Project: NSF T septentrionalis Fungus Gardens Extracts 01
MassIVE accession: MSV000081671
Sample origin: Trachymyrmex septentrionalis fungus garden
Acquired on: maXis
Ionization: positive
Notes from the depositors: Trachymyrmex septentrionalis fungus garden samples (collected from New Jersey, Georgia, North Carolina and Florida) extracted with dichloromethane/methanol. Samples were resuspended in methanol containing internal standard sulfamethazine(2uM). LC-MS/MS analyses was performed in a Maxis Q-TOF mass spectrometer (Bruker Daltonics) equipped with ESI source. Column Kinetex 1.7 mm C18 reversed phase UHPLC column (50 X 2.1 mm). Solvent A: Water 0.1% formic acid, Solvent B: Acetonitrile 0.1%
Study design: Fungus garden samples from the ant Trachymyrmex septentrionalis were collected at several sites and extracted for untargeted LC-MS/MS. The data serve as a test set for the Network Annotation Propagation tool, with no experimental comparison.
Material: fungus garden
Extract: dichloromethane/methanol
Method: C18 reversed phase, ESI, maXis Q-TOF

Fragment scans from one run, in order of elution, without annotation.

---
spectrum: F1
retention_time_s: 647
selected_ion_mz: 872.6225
x: [275.1521, 290.1716, 316.1573, 324.1126, 334.1686, 335.1670, 362.1669, 363.1638, 379.2122, 380.1787, 420.2009, 449.2502, 461.2291, 461.3509, 532.3395, 533.2626, 534.2534, 592.2738, 593.2701, 594.2831, 662.4276, 760.5000, 812.6104, 813.6149, 814.5997, 870.6073, 870.7297, 872.6212]
intensity: [1, 3, 3, 2, 2, 2, 4, 7, 2, 2, 2, 1, 2, 2, 3, 3, 1, 2, 7, 4, 2, 2, 7, 2, 2, 13, 3, 100]

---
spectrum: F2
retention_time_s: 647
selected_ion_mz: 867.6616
x: [193.1194, 227.0902, 272.1653, 290.1763, 300.1544, 305.1570, 312.1200, 316.1545, 317.1542, 334.1632, 344.1475, 352.1675, 360.1436, 361.1411, 362.1594, 363.1628, 378.1550, 380.1713, 381.1751, 391.2094, 436.2351, 437.2376, 593.2708, 673.0695, 698.4739, 863.5849, 864.5887, 865.6289]
intensity: [4, 3, 4, 6, 5, 3, 8, 12, 5, 4, 15, 4, 12, 3, 100, 16, 7, 37, 8, 4, 19, 7, 4, 3, 3, 5, 11, 6]

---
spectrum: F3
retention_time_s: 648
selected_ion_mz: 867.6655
x: [236.2461, 244.1658, 274.1478, 290.1761, 291.1738, 293.1017, 299.1212, 311.1096, 316.1532, 334.1595, 335.1638, 344.1487, 360.1467, 362.1584, 363.1667, 364.1595, 380.1695, 381.1751, 400.2187, 436.2335, 592.2760, 593.2732, 597.4827, 863.5715, 864.5831, 865.5652, 865.6177, 865.6903]
intensity: [4, 6, 7, 7, 4, 5, 5, 9, 23, 8, 4, 8, 14, 100, 8, 6, 66, 8, 5, 13, 5, 18, 5, 9, 11, 4, 4, 4]

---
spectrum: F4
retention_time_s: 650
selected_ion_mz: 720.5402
x: [234.1123, 254.1493, 260.1312, 265.1042, 278.1395, 279.1407, 283.2061, 324.1415, 325.1387, 363.2787, 390.2499, 436.2715, 452.3013, 496.2899, 497.2876, 548.3939, 549.3897, 564.4318, 608.4142, 608.4948, 609.4167, 610.4281, 660.5268, 661.5169, 678.5168, 717.4535, 718.5317, 720.5407]
intensity: [1, 1, 6, 2, 7, 2, 2, 3, 2, 1, 2, 4, 2, 13, 3, 9, 3, 1, 49, 2, 15, 3, 2, 2, 3, 2, 2, 100]

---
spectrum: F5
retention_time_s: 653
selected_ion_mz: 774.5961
x: [195.0957, 196.1065, 203.1414, 219.1702, 249.0791, 255.2104, 260.2304, 265.0701, 267.0882, 268.0917, 285.0976, 286.1068, 292.1805, 293.1843, 397.2232, 497.3474, 511.3575, 512.3654, 513.3671, 555.4258, 562.5194, 693.9822, 715.5063, 716.5190, 717.5150, 771.5705, 772.5912, 774.5933]
intensity: [9, 8, 13, 31, 31, 10, 9, 11, 63, 12, 35, 18, 10, 12, 30, 18, 76, 44, 11, 26, 8, 11, 11, 18, 10, 16, 13, 100]

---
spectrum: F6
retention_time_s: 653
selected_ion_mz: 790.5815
x: [218.1665, 219.1728, 226.2099, 298.0791, 305.2133, 313.2901, 349.1823, 376.1807, 395.2406, 424.2660, 435.2854, 450.2143, 506.3100, 547.4263, 552.4871, 569.4371, 570.4308, 674.4482, 675.4744, 678.4629, 678.5552, 679.4666, 731.5453, 737.6357, 786.5778, 787.5861, 788.5967, 790.5805]
intensity: [7, 37, 6, 5, 6, 8, 5, 12, 5, 5, 6, 6, 8, 5, 5, 9, 14, 7, 5, 12, 5, 6, 7, 5, 9, 19, 14, 100]

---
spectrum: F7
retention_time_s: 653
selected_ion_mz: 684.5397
x: [177.1632, 179.1132, 187.1527, 193.0487, 195.0626, 221.0458, 225.1122, 226.0371, 239.0549, 240.0604, 241.0709, 253.1055, 257.0611, 261.1417, 270.1380, 277.1047, 283.2437, 285.1324, 295.1161, 296.1231, 372.9891, 432.3724, 444.2898, 529.4742, 616.5156, 626.4810, 681.4232, 681.4786]
intensity: [3, 3, 3, 8, 13, 18, 4, 4, 100, 14, 8, 3, 3, 3, 4, 3, 4, 3, 7, 3, 4, 4, 4, 3, 3, 3, 4, 3]

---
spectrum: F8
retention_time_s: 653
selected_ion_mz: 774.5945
x: [231.2078, 237.1326, 249.0750, 267.0838, 268.0879, 285.0945, 286.1004, 307.2173, 321.2152, 342.1572, 355.0657, 397.2159, 399.2329, 433.3225, 476.3459, 479.3780, 511.3549, 512.3605, 513.3622, 551.5054, 555.4162, 665.4032, 715.5098, 717.5137, 717.5479, 759.5719, 772.5761, 774.5948]
intensity: [15, 13, 36, 59, 13, 33, 13, 14, 14, 16, 24, 14, 16, 14, 15, 16, 91, 95, 19, 14, 13, 20, 17, 22, 14, 20, 18, 100]

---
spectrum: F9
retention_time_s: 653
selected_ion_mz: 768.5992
x: [210.0710, 211.1079, 238.0670, 238.1484, 265.0422, 265.0735, 267.0834, 278.1337, 278.1806, 284.1434, 294.1350, 312.1424, 340.2025, 350.1934, 368.2057, 396.2696, 424.2657, 442.2787, 452.3336, 480.3316, 481.3372, 527.4103, 554.4056, 555.4087, 611.4657, 706.5056, 766.5917, 766.6541]
intensity: [28, 14, 23, 16, 13, 31, 15, 24, 15, 22, 23, 22, 16, 67, 45, 38, 99, 22, 15, 100, 26, 19, 23, 26, 22, 16, 17, 20]

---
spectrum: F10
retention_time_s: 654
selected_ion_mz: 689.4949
x: [176.0397, 188.0841, 221.0459, 223.0584, 239.0521, 240.0601, 277.1548, 287.1443, 368.2698, 447.2304, 448.2679, 449.2670, 465.2430, 466.2439, 537.3480, 576.5016, 577.3699, 578.3705, 579.3833, 627.9241, 628.4800, 631.5093, 680.7592, 686.4295, 686.5472, 687.4323, 687.5454, 689.4931]
intensity: [1, 1, 2, 3, 2, 3, 1, 1, 1, 1, 2, 1, 4, 1, 1, 1, 22, 7, 2, 1, 1, 1, 1, 1, 2, 2, 1, 100]

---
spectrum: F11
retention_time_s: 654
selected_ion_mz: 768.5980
x: [213.1085, 221.0864, 236.2349, 238.0725, 247.0554, 278.1387, 279.1385, 294.1386, 295.1528, 304.1190, 312.1412, 322.1279, 330.1591, 350.1978, 351.1998, 368.2060, 391.2800, 396.2735, 424.2663, 425.2772, 442.2766, 480.3401, 481.3254, 481.3400, 497.3806, 554.4082, 555.4276, 766.6488]
intensity: [11, 10, 12, 15, 12, 65, 13, 11, 16, 15, 50, 27, 16, 42, 12, 19, 30, 19, 100, 18, 20, 37, 13, 17, 13, 33, 12, 18]

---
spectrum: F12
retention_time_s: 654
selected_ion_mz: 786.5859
x: [178.1664, 206.1476, 221.2285, 225.1067, 233.0894, 239.2381, 247.1511, 259.2057, 269.1054, 275.1350, 279.0856, 289.1760, 292.1574, 333.2065, 352.2246, 363.2403, 376.1743, 418.2827, 421.2638, 424.2863, 481.3850, 563.3278, 653.8181, 674.4562, 726.8157, 783.6042, 784.5704, 786.5848]
intensity: [2, 3, 3, 2, 2, 2, 3, 2, 2, 2, 2, 2, 2, 3, 3, 2, 3, 2, 2, 2, 3, 2, 2, 8, 2, 2, 22, 100]

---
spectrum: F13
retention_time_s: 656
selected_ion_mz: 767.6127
x: [232.1344, 250.1411, 258.1150, 276.1197, 278.1395, 279.1369, 280.1489, 291.1522, 294.1344, 304.1185, 312.1412, 322.1264, 323.1271, 335.2178, 336.1442, 340.1416, 350.2000, 351.1927, 396.2021, 424.2722, 425.2761, 429.3262, 442.2809, 480.3284, 484.3939, 555.4091, 765.6095, 767.6102]
intensity: [7, 25, 6, 24, 100, 6, 7, 7, 11, 18, 10, 42, 9, 5, 8, 16, 9, 8, 6, 27, 7, 6, 6, 9, 6, 7, 5, 6]

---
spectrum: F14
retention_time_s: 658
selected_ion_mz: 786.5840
x: [179.1088, 195.0728, 197.0798, 241.0725, 245.1353, 246.1506, 247.1469, 251.0899, 262.1516, 276.0880, 279.0847, 281.1003, 290.1362, 295.1116, 297.0973, 305.2043, 336.1452, 337.1468, 441.2273, 481.3802, 562.3302, 617.5213, 672.4393, 673.4371, 674.4608, 675.4557, 784.5713, 786.5835]
intensity: [1, 1, 1, 1, 1, 1, 1, 1, 1, 1, 1, 1, 1, 1, 1, 1, 5, 1, 1, 1, 2, 1, 2, 2, 5, 2, 15, 100]

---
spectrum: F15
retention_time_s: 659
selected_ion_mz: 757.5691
x: [178.9737, 184.0723, 191.1051, 237.1489, 251.2280, 269.0907, 276.2810, 283.1740, 377.2448, 378.3383, 409.3002, 415.2177, 423.3229, 431.2505, 432.2278, 457.3669, 458.3779, 468.3754, 489.3146, 515.3113, 515.3850, 645.4420, 646.4523, 647.4620, 692.5280, 754.5439, 754.6372, 757.5694]
intensity: [1, 4, 1, 1, 1, 2, 1, 2, 1, 1, 1, 2, 1, 1, 2, 3, 1, 1, 1, 2, 3, 10, 3, 2, 1, 3, 2, 100]

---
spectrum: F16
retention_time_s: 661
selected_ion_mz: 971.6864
x: [278.1030, 289.2076, 299.1884, 349.0210, 349.1456, 380.3528, 420.2046, 422.2215, 462.2003, 462.9573, 489.2858, 549.4853, 628.4031, 661.3768, 691.5106, 774.5737, 813.6109, 861.5681, 899.3619, 911.6721, 912.6844, 913.6920, 968.6186, 968.6951, 969.6542, 969.7155, 969.7545, 971.6984]
intensity: [8, 7, 8, 8, 7, 12, 9, 9, 7, 9, 12, 13, 7, 8, 8, 8, 7, 7, 8, 14, 8, 10, 13, 13, 7, 10, 11, 100]

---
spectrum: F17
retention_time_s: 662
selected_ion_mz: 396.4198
x: [227.1705, 228.2348, 232.2100, 253.1367, 256.2615, 284.1103, 284.2924, 304.3010, 394.1896, 394.3482, 396.4190]
intensity: [2, 6, 5, 4, 3, 3, 3, 3, 2, 3, 100]

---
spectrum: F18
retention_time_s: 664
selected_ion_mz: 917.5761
x: [529.2217, 552.2727, 565.2421, 579.2571, 580.2592, 581.2654, 589.2484, 590.2459, 591.2413, 601.5175, 603.5470, 607.2573, 608.2609, 617.5192, 619.5259, 638.2771, 639.2809, 640.2863, 641.2812, 675.2812, 799.5502, 857.5376, 858.5599, 899.5349, 913.7479, 914.6586, 915.7115, 917.5776]
intensity: [10, 6, 5, 27, 7, 8, 10, 4, 4, 3, 3, 6, 4, 3, 4, 8, 100, 36, 10, 10, 3, 3, 6, 4, 4, 8, 5, 85]

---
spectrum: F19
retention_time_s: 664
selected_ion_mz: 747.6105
x: [192.1776, 199.1461, 201.1685, 217.1291, 287.2664, 333.3123, 335.1928, 339.2535, 391.3523, 408.1697, 435.3858, 447.4332, 459.3304, 493.3792, 509.3246, 511.3006, 546.5885, 616.4044, 627.5435, 653.5974, 680.9321, 689.4904, 708.0328, 712.5320, 733.4997, 744.6218, 745.5482, 747.6099]
intensity: [1, 1, 1, 2, 1, 1, 1, 1, 1, 1, 1, 1, 1, 1, 1, 1, 1, 1, 1, 1, 1, 2, 1, 1, 1, 1, 4, 100]

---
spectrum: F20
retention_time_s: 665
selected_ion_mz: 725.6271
x: [189.1720, 191.1782, 207.1761, 209.1924, 219.2078, 223.2003, 227.1107, 237.1811, 237.2207, 238.2236, 327.3147, 401.3759, 417.3731, 418.3692, 423.3327, 428.3849, 435.3770, 436.3905, 445.4064, 454.4256, 463.4124, 481.4347, 521.4709, 544.4840, 547.2681, 671.6054, 704.5825, 722.6035]
intensity: [15, 41, 27, 100, 27, 28, 16, 14, 55, 38, 15, 17, 81, 18, 15, 19, 78, 34, 44, 14, 64, 17, 17, 14, 16, 22, 17, 19]

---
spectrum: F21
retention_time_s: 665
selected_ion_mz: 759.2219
x: [184.0755, 210.1164, 221.0856, 222.0804, 225.0454, 239.0956, 240.0977, 277.2141, 281.0536, 285.0052, 299.0613, 300.0619, 301.0665, 312.1117, 341.0143, 344.9843, 355.0652, 359.0276, 360.0297, 415.0385, 416.0400, 417.0418, 429.0900, 430.0847, 431.3129, 702.5276, 757.5038, 757.5695]
intensity: [17, 9, 19, 7, 9, 19, 13, 10, 23, 8, 100, 23, 11, 7, 13, 8, 12, 57, 15, 37, 15, 11, 22, 10, 7, 7, 8, 7]

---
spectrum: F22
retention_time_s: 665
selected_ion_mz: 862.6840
x: [268.0096, 297.2030, 317.2209, 333.1465, 345.2119, 371.2039, 373.2135, 373.3041, 374.2124, 417.2020, 418.1948, 445.2683, 463.2772, 473.2674, 503.2500, 525.7332, 575.4020, 576.4026, 577.4088, 705.5533, 755.5014, 799.6102, 859.5717, 859.6182, 860.5289, 860.6046, 860.6898, 862.6844]
intensity: [6, 8, 7, 8, 13, 9, 30, 6, 19, 20, 14, 15, 6, 7, 10, 6, 14, 10, 6, 7, 6, 9, 7, 8, 8, 6, 12, 100]

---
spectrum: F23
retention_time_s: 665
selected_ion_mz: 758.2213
x: [221.0863, 225.0437, 227.0378, 239.0961, 240.0927, 281.0488, 283.0484, 295.1071, 299.0605, 300.0609, 301.0612, 302.0590, 326.9671, 341.0207, 344.9691, 345.9771, 355.0664, 356.0695, 359.0285, 360.0278, 361.0268, 415.0382, 416.0397, 417.0364, 429.0877, 430.0887, 431.0915, 474.9993]
intensity: [8, 27, 9, 42, 15, 36, 13, 9, 100, 24, 16, 9, 10, 19, 9, 11, 48, 29, 63, 24, 8, 76, 30, 13, 27, 10, 10, 8]

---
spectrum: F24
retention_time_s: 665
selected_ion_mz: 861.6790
x: [282.2282, 298.1792, 345.2175, 349.0676, 371.1939, 373.2118, 374.2188, 417.1998, 418.2112, 427.3500, 429.2688, 435.2292, 436.2267, 503.2401, 517.1730, 517.2299, 519.3685, 565.2425, 575.3914, 575.4249, 629.0016, 705.5255, 713.4977, 785.5599, 808.5789, 859.5268, 859.6646, 861.6777]
intensity: [3, 3, 7, 3, 8, 17, 4, 8, 4, 3, 3, 3, 4, 5, 2, 6, 3, 3, 3, 3, 3, 3, 2, 4, 3, 3, 4, 100]

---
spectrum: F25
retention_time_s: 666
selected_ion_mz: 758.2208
x: [221.0838, 225.0429, 239.0955, 281.0522, 282.0503, 283.0451, 299.0628, 300.0631, 301.0571, 326.9739, 341.0149, 342.0169, 344.9760, 355.0681, 356.0693, 357.0653, 359.0279, 360.0286, 361.0324, 373.0818, 415.0341, 416.0330, 417.0364, 429.0861, 430.0883, 475.0045, 503.1028, 639.5070]
intensity: [17, 22, 29, 35, 7, 6, 100, 23, 7, 5, 19, 12, 11, 34, 16, 6, 53, 15, 7, 5, 35, 11, 14, 27, 14, 4, 6, 6]

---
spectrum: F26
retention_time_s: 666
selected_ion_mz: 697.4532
x: [191.1068, 209.0771, 236.1313, 257.2243, 261.1797, 307.1953, 337.2689, 339.3164, 359.2562, 379.3453, 379.4185, 405.3471, 408.3067, 429.2731, 431.7899, 484.3969, 519.3665, 538.4833, 566.4769, 575.5070, 597.4774, 600.5201, 613.4706, 639.4945, 640.4958, 641.4876, 694.4815, 694.5983]
intensity: [6, 7, 14, 8, 10, 9, 7, 8, 11, 7, 7, 7, 10, 6, 6, 7, 7, 6, 6, 12, 7, 7, 6, 100, 55, 17, 6, 8]

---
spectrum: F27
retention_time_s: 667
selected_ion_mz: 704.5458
x: [190.1213, 234.0817, 245.1136, 246.1234, 280.1966, 286.1472, 291.0379, 304.1525, 322.1663, 323.1659, 332.1548, 350.1649, 351.1564, 355.0844, 388.2876, 416.2701, 434.2901, 462.2844, 463.2912, 546.4136, 592.4167, 639.4999, 640.5057, 643.4965, 645.5085, 669.5051, 702.6270, 704.5549]
intensity: [34, 12, 37, 13, 13, 51, 12, 85, 94, 23, 14, 21, 20, 14, 13, 24, 100, 73, 22, 24, 13, 61, 29, 15, 32, 14, 13, 26]

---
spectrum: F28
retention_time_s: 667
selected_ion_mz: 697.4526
x: [191.1914, 233.1927, 235.0545, 248.0547, 253.0695, 259.1327, 278.2544, 289.2352, 314.2048, 319.1719, 322.2379, 323.1740, 325.1937, 335.2191, 350.2378, 351.2468, 359.3304, 397.3822, 409.3148, 412.2984, 439.2127, 475.2986, 575.4995, 584.4470, 639.3992, 639.4930, 640.4960, 641.4978]
intensity: [5, 7, 7, 6, 11, 7, 10, 6, 7, 5, 5, 4, 5, 5, 6, 10, 5, 6, 5, 6, 5, 6, 6, 5, 5, 100, 27, 10]

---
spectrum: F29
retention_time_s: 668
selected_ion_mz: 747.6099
x: [194.9975, 248.2411, 275.1447, 300.0619, 304.1879, 307.1043, 418.9950, 422.3334, 431.9941, 436.3881, 463.3326, 475.3474, 520.3475, 530.3930, 551.4894, 575.4963, 615.3956, 687.5330, 692.5046, 706.5159, 743.5483, 743.6384, 744.5195, 744.6241, 744.6732, 744.8641, 745.5673, 747.6194]
intensity: [7, 6, 6, 7, 7, 6, 6, 7, 6, 7, 8, 7, 7, 7, 6, 8, 17, 6, 6, 6, 7, 6, 9, 6, 6, 7, 49, 100]

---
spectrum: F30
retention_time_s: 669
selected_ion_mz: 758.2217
x: [221.0859, 225.0420, 239.0955, 281.0514, 282.0522, 283.0497, 285.0079, 299.0611, 300.0612, 301.0602, 341.0174, 342.0176, 344.9762, 355.0698, 356.0707, 357.0671, 359.0280, 360.0280, 361.0265, 401.9812, 415.0356, 416.0365, 417.0379, 429.0900, 430.0910, 475.0036, 503.1072, 504.1064]
intensity: [11, 18, 27, 34, 11, 10, 7, 100, 24, 10, 23, 12, 12, 47, 14, 6, 63, 22, 15, 5, 56, 19, 13, 23, 11, 6, 6, 6]

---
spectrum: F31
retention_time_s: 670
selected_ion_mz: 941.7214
x: [245.2195, 314.1454, 319.2563, 419.1344, 419.2132, 445.2801, 534.9523, 558.2184, 575.5010, 576.4011, 611.2293, 623.5097, 629.2388, 630.2360, 648.5352, 661.2261, 662.2380, 670.2294, 876.7245, 897.5685, 909.5684, 922.5173, 937.7133, 938.6705, 939.5743, 939.6813, 939.7549, 941.7123]
intensity: [5, 6, 6, 5, 5, 5, 5, 5, 6, 14, 5, 5, 22, 10, 6, 23, 10, 5, 5, 5, 5, 6, 5, 5, 18, 7, 6, 100]

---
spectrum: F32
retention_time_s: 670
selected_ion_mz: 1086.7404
x: [300.2220, 321.2407, 337.1696, 381.1550, 423.1754, 442.1931, 457.3032, 461.1772, 467.1859, 486.2329, 517.2646, 539.3901, 645.5871, 815.5828, 833.6278, 870.4526, 892.6233, 901.7307, 933.6748, 945.6165, 1018.7125, 1019.9431, 1025.7076, 1026.7488, 1027.7428, 1081.7101, 1084.7030, 1086.7388]
intensity: [12, 10, 10, 19, 12, 8, 13, 8, 9, 9, 9, 9, 12, 10, 13, 10, 12, 13, 10, 8, 8, 8, 8, 12, 10, 9, 15, 100]

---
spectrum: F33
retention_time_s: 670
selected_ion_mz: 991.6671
x: [199.1419, 213.1579, 268.1329, 273.2001, 320.1308, 321.0901, 347.1172, 383.1395, 384.1351, 420.2434, 423.4094, 534.2578, 569.3372, 623.5354, 735.5197, 759.4256, 879.5684, 879.7293, 921.7789, 931.6869, 960.6418, 961.2101, 987.7053, 988.6375, 988.7524, 989.1684, 989.6694, 991.6631]
intensity: [14, 18, 18, 11, 15, 12, 10, 15, 22, 10, 16, 11, 13, 12, 12, 12, 12, 13, 11, 19, 14, 10, 14, 12, 12, 11, 16, 100]

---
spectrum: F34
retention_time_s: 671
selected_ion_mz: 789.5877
x: [195.0696, 216.2253, 219.2053, 223.0792, 233.2301, 258.1479, 272.2484, 323.1775, 355.1688, 372.2424, 403.2107, 445.2642, 455.3239, 461.3614, 479.3917, 499.4034, 527.2654, 617.5278, 643.6342, 665.5047, 679.4576, 722.5822, 770.5400, 786.6127, 786.7120, 787.6121, 787.6579, 789.5830]
intensity: [14, 9, 10, 15, 11, 20, 13, 9, 9, 9, 10, 13, 12, 11, 11, 10, 9, 13, 10, 11, 10, 15, 10, 12, 9, 31, 18, 100]

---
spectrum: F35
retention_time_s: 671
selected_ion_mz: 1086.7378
x: [237.0778, 239.0888, 324.1591, 357.0894, 421.1364, 427.2491, 427.2756, 461.2120, 462.2158, 478.2016, 494.3277, 516.2404, 542.2790, 743.4586, 855.6310, 875.6919, 890.6348, 901.7385, 999.6932, 1007.7090, 1026.7087, 1029.7078, 1054.8043, 1068.6331, 1084.5508, 1084.7081, 1084.8250, 1086.7460]
intensity: [24, 9, 11, 14, 8, 7, 8, 7, 12, 10, 13, 9, 10, 7, 12, 7, 8, 7, 9, 9, 12, 8, 7, 7, 7, 29, 18, 100]

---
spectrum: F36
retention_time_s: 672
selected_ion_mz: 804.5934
x: [184.0623, 220.1841, 339.2787, 342.3100, 347.1995, 347.2717, 361.3852, 409.3010, 441.3625, 465.2286, 502.3378, 561.3389, 579.4877, 580.3008, 639.4973, 687.5421, 692.4637, 693.4625, 702.4536, 739.6138, 757.3818, 769.5948, 800.5871, 801.8649, 802.5771, 802.6246, 802.6917, 804.5930]
intensity: [6, 7, 7, 7, 8, 7, 9, 8, 7, 9, 8, 7, 6, 7, 6, 7, 8, 7, 6, 6, 8, 6, 7, 7, 7, 9, 10, 100]

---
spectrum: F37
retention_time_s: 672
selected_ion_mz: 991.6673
x: [223.1664, 233.1742, 287.2327, 301.1092, 319.2220, 323.1229, 400.2129, 419.0046, 440.1972, 492.3416, 495.2693, 531.4190, 534.6790, 564.3248, 577.3750, 601.5115, 610.9736, 695.3879, 719.6110, 720.4512, 949.2503, 987.7193, 988.6513, 988.7063, 989.1556, 989.6729, 989.7574, 991.6726]
intensity: [12, 11, 14, 13, 10, 15, 12, 16, 12, 17, 10, 12, 19, 15, 10, 12, 15, 11, 11, 11, 13, 23, 17, 15, 11, 42, 23, 100]

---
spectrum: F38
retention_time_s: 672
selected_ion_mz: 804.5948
x: [191.1454, 200.1252, 273.2592, 307.1912, 321.0399, 323.2892, 358.1715, 565.3156, 575.4003, 602.5219, 621.4940, 646.4879, 659.5060, 665.5510, 692.4680, 692.5078, 693.4745, 738.4408, 744.5684, 745.5894, 756.5643, 773.5800, 783.5190, 800.5933, 801.6055, 802.5611, 802.6103, 804.5930]
intensity: [4, 4, 4, 4, 3, 5, 3, 4, 3, 3, 3, 3, 3, 3, 5, 5, 4, 3, 4, 3, 3, 4, 3, 5, 5, 4, 4, 100]

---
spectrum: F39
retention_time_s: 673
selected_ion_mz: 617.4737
x: [212.1574, 246.2368, 248.2402, 270.2902, 285.0054, 293.1738, 299.1935, 307.1982, 393.2497, 422.9895, 427.3873, 504.8296, 505.3497, 506.3776, 507.3567, 514.5007, 548.4722, 558.4387, 573.9915, 581.4491, 582.4647, 583.4742, 594.2780, 614.4521, 615.3322, 615.4897, 615.5726, 617.4777]
intensity: [4, 5, 5, 6, 7, 8, 9, 7, 7, 8, 6, 4, 13, 5, 7, 9, 5, 6, 7, 7, 4, 4, 5, 6, 10, 10, 4, 100]

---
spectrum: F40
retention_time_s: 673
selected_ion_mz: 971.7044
x: [195.1787, 206.1398, 300.0637, 319.1845, 333.2902, 346.1501, 353.1413, 375.1138, 409.1711, 448.1953, 459.3804, 505.2241, 553.3344, 559.4038, 575.4437, 603.5341, 663.1704, 683.0026, 698.4932, 794.6063, 854.6531, 894.6720, 914.7719, 915.6730, 967.7198, 968.7215, 969.7117, 971.7083]
intensity: [6, 7, 7, 6, 5, 8, 5, 7, 6, 8, 5, 5, 5, 6, 5, 6, 6, 5, 5, 5, 6, 5, 9, 6, 5, 23, 17, 100]

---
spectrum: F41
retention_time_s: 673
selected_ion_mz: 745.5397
x: [321.2103, 335.2231, 342.0937, 351.2880, 356.1870, 369.3382, 378.3157, 389.3489, 433.3121, 434.3093, 463.3446, 505.3386, 571.4688, 598.5287, 601.4107, 609.2592, 615.3809, 616.4016, 632.4107, 657.4476, 658.4556, 658.4999, 688.5655, 742.5104, 742.5835, 742.6295, 743.5363, 743.6044]
intensity: [14, 22, 13, 13, 14, 17, 14, 13, 39, 48, 13, 16, 15, 13, 12, 12, 14, 25, 14, 100, 27, 12, 12, 19, 15, 14, 23, 32]

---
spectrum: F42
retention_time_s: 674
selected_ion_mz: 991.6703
x: [341.1404, 391.2707, 395.2032, 414.1627, 445.2362, 489.0113, 538.3005, 589.5375, 604.4070, 604.5244, 677.7578, 692.5480, 709.4930, 741.5258, 777.5204, 865.6037, 898.6019, 922.7475, 925.7803, 934.6907, 936.7123, 961.1566, 987.6519, 988.6489, 988.7202, 989.1656, 989.6488, 991.6612]
intensity: [12, 11, 13, 9, 9, 11, 12, 9, 11, 11, 12, 9, 11, 9, 10, 11, 14, 15, 13, 11, 10, 11, 13, 16, 25, 19, 23, 100]

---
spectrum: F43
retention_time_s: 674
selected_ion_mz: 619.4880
x: [187.1459, 229.0530, 259.1662, 274.2604, 305.2418, 310.2267, 329.2578, 345.0162, 363.3029, 450.4275, 505.3465, 506.3520, 507.3645, 536.4240, 552.0067, 560.4738, 563.4380, 564.4246, 569.3249, 581.4484, 592.6030, 598.5569, 604.5251, 616.5663, 617.4767, 617.5447, 617.6727, 619.4886]
intensity: [9, 7, 11, 13, 7, 9, 9, 13, 14, 8, 33, 12, 23, 6, 8, 6, 7, 9, 10, 6, 8, 6, 11, 7, 76, 8, 14, 100]

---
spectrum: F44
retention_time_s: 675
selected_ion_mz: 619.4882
x: [208.0339, 265.2211, 281.1848, 303.2394, 325.2040, 339.1668, 349.2377, 387.3109, 505.3464, 507.3669, 508.3593, 518.4454, 521.2963, 549.4912, 557.4750, 559.4606, 560.4747, 563.4083, 572.5375, 575.3610, 581.4547, 587.5213, 616.5254, 616.5718, 616.6040, 617.4734, 617.5592, 619.4909]
intensity: [8, 6, 9, 7, 7, 4, 4, 6, 15, 21, 9, 5, 4, 5, 7, 6, 6, 5, 6, 6, 4, 8, 8, 5, 5, 28, 8, 100]

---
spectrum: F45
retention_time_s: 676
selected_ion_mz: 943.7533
x: [281.2704, 287.2493, 403.2199, 417.2216, 522.4087, 593.5134, 629.2432, 630.2357, 641.4871, 650.0408, 661.2519, 662.2489, 663.1942, 820.6446, 826.5898, 881.7459, 886.6586, 920.0003, 931.6284, 939.5306, 939.6206, 939.7206, 940.5411, 940.7562, 941.5511, 941.7401, 941.8412, 943.7516]
intensity: [11, 10, 12, 10, 13, 10, 45, 22, 10, 10, 35, 33, 12, 10, 14, 11, 11, 13, 14, 14, 10, 11, 17, 30, 20, 100, 12, 73]

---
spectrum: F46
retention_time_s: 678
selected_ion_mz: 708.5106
x: [191.2081, 199.1023, 209.1872, 225.0580, 282.1422, 439.2025, 440.4232, 446.3166, 495.2685, 495.3381, 496.2695, 550.2873, 551.3289, 552.3325, 553.3388, 607.3907, 607.5532, 608.3924, 609.3994, 610.4058, 654.7516, 663.4529, 664.4556, 665.4586, 687.4297, 687.4758, 705.8194, 706.1505]
intensity: [2, 2, 2, 3, 2, 5, 2, 2, 56, 3, 19, 4, 100, 37, 6, 75, 2, 50, 13, 2, 2, 29, 16, 5, 5, 3, 4, 3]

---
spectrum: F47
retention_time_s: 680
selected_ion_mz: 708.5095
x: [249.1400, 322.1628, 378.3244, 439.2113, 476.1620, 495.2644, 496.2716, 507.2610, 551.3303, 551.4219, 552.0807, 552.3338, 553.3396, 592.4260, 607.3900, 608.3895, 609.3942, 647.4132, 649.3970, 663.4550, 663.6092, 664.4658, 686.4303, 686.4886, 687.4352, 687.4636, 704.3496, 705.3744]
intensity: [6, 4, 4, 7, 5, 67, 7, 6, 100, 6, 5, 28, 10, 4, 77, 33, 7, 5, 4, 43, 5, 8, 4, 6, 6, 9, 5, 5]

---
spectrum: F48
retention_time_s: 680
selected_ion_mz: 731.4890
x: [551.3323, 552.3274, 591.3533, 607.3810, 647.4185, 648.4380, 649.4256, 663.4515, 664.2932, 664.4568, 665.3104, 677.3365, 686.4419, 687.4399, 688.4379, 691.4195, 691.9166, 692.4291, 692.9283, 694.6240, 701.4281, 704.4658, 706.3745, 709.4107, 709.6144, 720.3800, 721.3840, 722.3804]
intensity: [17, 8, 10, 11, 34, 16, 15, 13, 9, 7, 7, 7, 77, 100, 18, 15, 7, 9, 8, 6, 8, 8, 7, 7, 6, 25, 11, 16]

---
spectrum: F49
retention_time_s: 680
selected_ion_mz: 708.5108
x: [283.2636, 304.1581, 335.2896, 336.1766, 439.2061, 440.2226, 463.3044, 486.4037, 495.2667, 496.2696, 498.2725, 513.2792, 551.3317, 552.3297, 553.3357, 607.3892, 607.5790, 608.3895, 608.6237, 609.3838, 640.4863, 647.4208, 648.4107, 663.4522, 664.4589, 687.4424, 691.4078, 705.4720]
intensity: [5, 4, 4, 5, 6, 4, 6, 4, 39, 15, 4, 4, 100, 63, 4, 75, 5, 45, 4, 13, 4, 16, 5, 67, 9, 9, 4, 8]

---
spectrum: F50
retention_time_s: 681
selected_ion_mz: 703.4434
x: [304.1541, 316.2693, 333.1661, 350.1563, 373.0843, 390.3105, 405.2660, 434.2956, 439.2052, 462.2887, 477.3362, 551.3253, 604.4122, 607.3915, 617.4030, 619.4289, 663.4499, 671.5034, 685.3151, 685.4310, 686.3172, 686.4340, 687.4448, 691.9361, 701.3983, 701.5283, 701.5696]
intensity: [5, 5, 2, 4, 3, 4, 3, 3, 3, 3, 2, 8, 3, 5, 3, 3, 2, 4, 3, 100, 2, 44, 16, 2, 9, 2, 2]

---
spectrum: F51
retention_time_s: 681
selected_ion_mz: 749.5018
x: [185.0574, 214.1520, 265.2491, 297.1758, 303.2307, 337.2151, 433.3009, 495.2688, 496.2624, 551.3282, 552.3345, 553.3430, 577.5195, 607.3931, 608.3879, 609.3896, 662.4438, 663.4482, 664.4462, 665.4603, 680.5389, 685.4241, 686.4340, 729.5443, 745.6243, 746.5276, 746.5851, 747.6115]
intensity: [13, 13, 13, 13, 13, 9, 11, 63, 30, 61, 41, 11, 7, 100, 36, 15, 8, 22, 18, 14, 7, 61, 51, 8, 13, 30, 11, 14]
